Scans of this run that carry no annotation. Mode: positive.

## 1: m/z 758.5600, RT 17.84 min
strong (>30%): 184.074
medium (5-30%): 185.077 186.078
weak (<5%): 125.000

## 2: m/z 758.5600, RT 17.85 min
strong (>30%): 184.065
medium (5-30%): 185.057 186.025

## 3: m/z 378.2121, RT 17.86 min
strong (>30%): 97.035 99.070 111.059 115.010 123.076 141.123 248.171 360.236 361.265
medium (5-30%): 113.072 142.130 157.092 221.219 318.275 320.262 343.233 368.714 369.418

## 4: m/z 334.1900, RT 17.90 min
strong (>30%): 101.063 169.105 316.219 317.162
medium (5-30%): 97.013 99.123 111.124 113.139 115.142 123.102 131.151 157.097 167.070 171.134 215.195 274.231 288.210 299.149

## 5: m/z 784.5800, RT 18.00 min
strong (>30%): 184.066
medium (5-30%): 185.068 724.525 725.553
weak (<5%): 186.046

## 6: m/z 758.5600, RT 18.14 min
strong (>30%): 184.023
medium (5-30%): 185.035 186.009 758.551
weak (<5%): 502.966 698.471

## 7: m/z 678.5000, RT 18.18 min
strong (>30%): 537.479
medium (5-30%): 184.073 535.470 536.476
weak (<5%): 95.085 97.100 109.101 121.101 135.117 209.190 210.194 311.294 323.257 678.491

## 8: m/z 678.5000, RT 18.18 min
strong (>30%): 537.489
medium (5-30%): 535.542 536.706
weak (<5%): 538.164 661.473 678.509

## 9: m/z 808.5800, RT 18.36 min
strong (>30%): 184.085
medium (5-30%): 185.043
weak (<5%): 186.054

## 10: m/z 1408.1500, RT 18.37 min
strong (>30%): 703.721 704.653 886.837 887.740
medium (5-30%): 705.635 886.234 888.715
weak (<5%): 685.670 686.667 717.705 718.705

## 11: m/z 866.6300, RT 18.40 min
strong (>30%): 808.597
medium (5-30%): 807.638 828.472 848.741
weak (<5%): 806.578 829.513 849.592

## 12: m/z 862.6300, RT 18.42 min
strong (>30%): 520.507 844.626
medium (5-30%): 538.451
weak (<5%): 682.560 700.545

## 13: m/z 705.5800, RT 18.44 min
strong (>30%): 184.073
medium (5-30%): 185.077 186.078
weak (<5%): 125.000

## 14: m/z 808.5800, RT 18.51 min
strong (>30%): 184.081
medium (5-30%): 185.040
weak (<5%): 186.019

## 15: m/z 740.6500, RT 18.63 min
strong (>30%): 184.059
medium (5-30%): 185.059 186.014 599.540 722.711
weak (<5%): 710.846 721.822

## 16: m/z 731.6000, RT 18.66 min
strong (>30%): 184.063
medium (5-30%): 185.083 186.121 713.668

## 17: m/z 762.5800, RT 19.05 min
strong (>30%): 184.074 185.077 186.078
medium (5-30%): 187.081
weak (<5%): 125.000

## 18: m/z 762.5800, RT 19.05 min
strong (>30%): 184.068 185.062 186.052
medium (5-30%): 187.067
weak (<5%): 188.134

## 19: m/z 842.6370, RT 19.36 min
strong (>30%): 146.982 184.073 659.502
medium (5-30%): 391.280 637.522 783.484 787.835
weak (<5%): 93.886 100.028 136.161 175.849 261.863 296.980 319.170 388.303 404.213 462.677

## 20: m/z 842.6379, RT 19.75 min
strong (>30%): 783.646 784.677
medium (5-30%): 184.102 782.643 842.648
weak (<5%): 550.503

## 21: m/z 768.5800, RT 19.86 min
strong (>30%): 184.065
medium (5-30%): 185.066 186.055 527.362
weak (<5%): 481.409 526.434 528.410 709.673

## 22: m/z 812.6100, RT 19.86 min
strong (>30%): 184.055
medium (5-30%): 185.040
weak (<5%): 186.112 812.615

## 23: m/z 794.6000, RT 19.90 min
strong (>30%): 184.065
medium (5-30%): 185.062 527.378 735.615
weak (<5%): 186.051 526.390 553.437 611.646

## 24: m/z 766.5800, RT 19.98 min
strong (>30%): 625.613
medium (5-30%): 184.064 706.597 707.589
weak (<5%): 526.392 624.977 705.659

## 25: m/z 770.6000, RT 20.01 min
strong (>30%): 184.045
medium (5-30%): 185.049
weak (<5%): 186.056

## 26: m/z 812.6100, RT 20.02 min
strong (>30%): 184.032
medium (5-30%): 185.014 752.516
weak (<5%): 186.010 753.540

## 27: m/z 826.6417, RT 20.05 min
strong (>30%): 767.608 768.781
medium (5-30%): 184.153 462.427 464.450 524.392 539.221 589.723 643.393 666.238 764.752 765.727 766.597 773.735 800.530 808.862 817.430
weak (<5%): 641.764

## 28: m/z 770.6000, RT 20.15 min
strong (>30%): 184.030
medium (5-30%): 185.040 186.041

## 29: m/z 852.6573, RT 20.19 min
strong (>30%): 792.764 793.643 794.661
medium (5-30%): 311.381 464.449 465.451 490.416 579.494 669.670 735.716 763.776 791.699 795.750 796.957 803.920 816.778 834.324 835.089

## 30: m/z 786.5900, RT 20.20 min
strong (>30%): 184.073
medium (5-30%): 185.082
weak (<5%): 186.044

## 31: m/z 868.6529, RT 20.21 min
strong (>30%): 810.715
medium (5-30%): 490.429 808.707 809.578
weak (<5%): 465.500 478.523 685.537 818.752 832.666 833.752 838.813 850.607

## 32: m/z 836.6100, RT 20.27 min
strong (>30%): 184.071
medium (5-30%): 185.041 186.079

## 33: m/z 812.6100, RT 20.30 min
strong (>30%): 184.055
medium (5-30%): 185.029
weak (<5%): 186.032

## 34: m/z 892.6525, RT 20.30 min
strong (>30%): 834.660
medium (5-30%): 761.731 833.660
weak (<5%): 490.424 832.669 874.764

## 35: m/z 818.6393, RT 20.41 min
strong (>30%): 184.058 759.666 760.716
medium (5-30%): 758.741
weak (<5%): 478.410 479.379 504.512 552.397 675.832 676.490 677.432 690.263 801.795

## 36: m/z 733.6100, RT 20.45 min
strong (>30%): 184.073
medium (5-30%): 185.077 186.078

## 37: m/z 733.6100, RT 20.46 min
strong (>30%): 184.079 185.082
medium (5-30%): 186.088 715.679

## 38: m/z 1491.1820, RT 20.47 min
strong (>30%): 731.684 732.679 760.710 761.688 943.804 944.751
medium (5-30%): 774.678 775.716 943.151
weak (<5%): 745.711 746.807 863.858 864.870 1433.355

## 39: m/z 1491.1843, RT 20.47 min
strong (>30%): 731.604 760.603 943.656
medium (5-30%): 774.632
weak (<5%): 745.640

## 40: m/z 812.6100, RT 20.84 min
strong (>30%): 184.093
medium (5-30%): 185.084
weak (<5%): 186.068

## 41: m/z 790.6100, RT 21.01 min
strong (>30%): 184.074 185.077 186.078
medium (5-30%): 187.081
weak (<5%): 125.000

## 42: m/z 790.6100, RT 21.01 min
strong (>30%): 184.017 185.034 186.033
medium (5-30%): 187.091
weak (<5%): 526.208

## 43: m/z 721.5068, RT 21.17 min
strong (>30%): 184.074
medium (5-30%): 185.077 280.301
weak (<5%): 98.086 131.939 226.865 292.267 415.485 535.859 552.493 593.795 605.389 623.840

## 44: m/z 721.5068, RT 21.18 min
strong (>30%): 184.049
medium (5-30%): 185.061 280.266 321.284 393.150 421.103 463.426 489.437 493.398 580.670 591.213 596.493 597.577 661.509 663.539 686.504 694.798 703.712

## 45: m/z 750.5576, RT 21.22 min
strong (>30%): 184.073
medium (5-30%): 146.982 185.077 186.078
weak (<5%): 125.000 604.535 626.521

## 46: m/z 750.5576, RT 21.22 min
strong (>30%): 184.087 625.534 626.529 750.566
medium (5-30%): 185.040 359.331 364.254 387.199 390.309 392.327 609.582 706.615 707.525 732.604
weak (<5%): 186.031 361.335 604.589 663.479

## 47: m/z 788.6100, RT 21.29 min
strong (>30%): 184.057
medium (5-30%): 185.032
weak (<5%): 186.012

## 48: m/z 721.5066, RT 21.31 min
strong (>30%): 184.074
medium (5-30%): 185.077 186.078

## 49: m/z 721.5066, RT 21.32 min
strong (>30%): 184.045 185.077
medium (5-30%): 186.130 283.302 480.432 597.683
weak (<5%): 421.270 481.410 575.633 703.962

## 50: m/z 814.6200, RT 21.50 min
strong (>30%): 184.090
medium (5-30%): 185.076
weak (<5%): 186.070

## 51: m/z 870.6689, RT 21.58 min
strong (>30%): 811.641 812.709
medium (5-30%): 687.679 834.662 852.761
weak (<5%): 490.495 515.345 528.419 574.527 810.168 810.908 824.622 826.718 840.149

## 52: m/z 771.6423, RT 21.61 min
strong (>30%): 184.054
medium (5-30%): 711.608 753.670
weak (<5%): 185.060 710.564 712.636

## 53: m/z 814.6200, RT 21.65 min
strong (>30%): 184.095
medium (5-30%): 185.063 771.586
weak (<5%): 186.147

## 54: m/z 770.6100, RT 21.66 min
strong (>30%): 184.057 710.558 711.535
medium (5-30%): 629.567 709.564
weak (<5%): 504.413 530.425

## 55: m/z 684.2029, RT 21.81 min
strong (>30%): 221.084 341.018 355.070 359.029 429.089
medium (5-30%): 147.066 149.045 207.032 223.064 225.043 239.095 266.284 266.999 281.051 285.010 299.062 400.985 475.003

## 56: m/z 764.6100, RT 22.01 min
strong (>30%): 184.052
medium (5-30%): 185.039 186.027

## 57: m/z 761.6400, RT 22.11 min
strong (>30%): 184.084
medium (5-30%): 185.062 186.058 743.756

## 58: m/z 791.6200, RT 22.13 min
strong (>30%): 184.073
medium (5-30%): 185.077 186.078
weak (<5%): 125.000

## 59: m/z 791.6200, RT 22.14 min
strong (>30%): 184.034
medium (5-30%): 185.013 186.063
weak (<5%): 762.214

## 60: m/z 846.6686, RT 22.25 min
strong (>30%): 787.641 788.699
medium (5-30%): 183.987 816.487
weak (<5%): 663.573 781.822 807.766 817.507 828.819 829.787 833.831

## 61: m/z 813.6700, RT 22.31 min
strong (>30%): 184.060
medium (5-30%): 185.046 186.071 794.773 795.733

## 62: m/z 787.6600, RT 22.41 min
strong (>30%): 184.075
medium (5-30%): 185.067 186.113 769.756
weak (<5%): 768.784

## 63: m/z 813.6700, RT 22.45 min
strong (>30%): 184.051
medium (5-30%): 185.087 186.071 794.731 795.784

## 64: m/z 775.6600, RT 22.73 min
strong (>30%): 184.046
medium (5-30%): 185.047 186.052 756.735 757.757
weak (<5%): 651.690

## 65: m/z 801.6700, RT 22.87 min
strong (>30%): 184.110
medium (5-30%): 185.029 782.801 783.810
weak (<5%): 186.053

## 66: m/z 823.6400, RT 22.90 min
strong (>30%): 184.074 640.592 764.584
medium (5-30%): 146.982 185.077 638.585 639.589 763.582
weak (<5%): 618.607

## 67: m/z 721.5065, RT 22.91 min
strong (>30%): 661.559 703.573 704.512
medium (5-30%): 184.002 405.348 459.414 465.386 483.503 591.505 597.647 607.414 627.439 663.433 675.525 685.686 686.627 694.722 702.657

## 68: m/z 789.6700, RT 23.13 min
strong (>30%): 184.073
medium (5-30%): 146.982 185.077 643.604 665.583
weak (<5%): 186.078

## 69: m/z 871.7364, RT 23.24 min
strong (>30%): 688.714 812.783 813.661
medium (5-30%): 633.528 687.823 689.684 780.193 811.955 836.890 840.097 853.913
weak (<5%): 520.705 604.709 612.626 632.649 686.619 810.935 828.636

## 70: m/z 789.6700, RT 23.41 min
strong (>30%): 184.064
medium (5-30%): 185.067 186.069 770.835 771.813

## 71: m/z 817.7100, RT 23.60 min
strong (>30%): 184.046
medium (5-30%): 185.071 186.087 799.881 817.708
weak (<5%): 757.571 788.770

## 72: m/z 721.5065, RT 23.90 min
strong (>30%): 591.474 661.508 663.649 694.712 703.659 704.593
medium (5-30%): 184.005 433.470 461.344 465.515 597.641 633.547 660.654 675.459 685.004 686.068 686.681 702.795

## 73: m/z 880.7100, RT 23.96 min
strong (>30%): 184.049 880.708
medium (5-30%): 185.061 186.031 821.698
weak (<5%): 593.543 820.668

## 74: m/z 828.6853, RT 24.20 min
strong (>30%): 184.062
medium (5-30%): 768.723 769.682 798.479 799.436 810.645
weak (<5%): 811.691

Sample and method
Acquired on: LTQ Velos ETD
Preparation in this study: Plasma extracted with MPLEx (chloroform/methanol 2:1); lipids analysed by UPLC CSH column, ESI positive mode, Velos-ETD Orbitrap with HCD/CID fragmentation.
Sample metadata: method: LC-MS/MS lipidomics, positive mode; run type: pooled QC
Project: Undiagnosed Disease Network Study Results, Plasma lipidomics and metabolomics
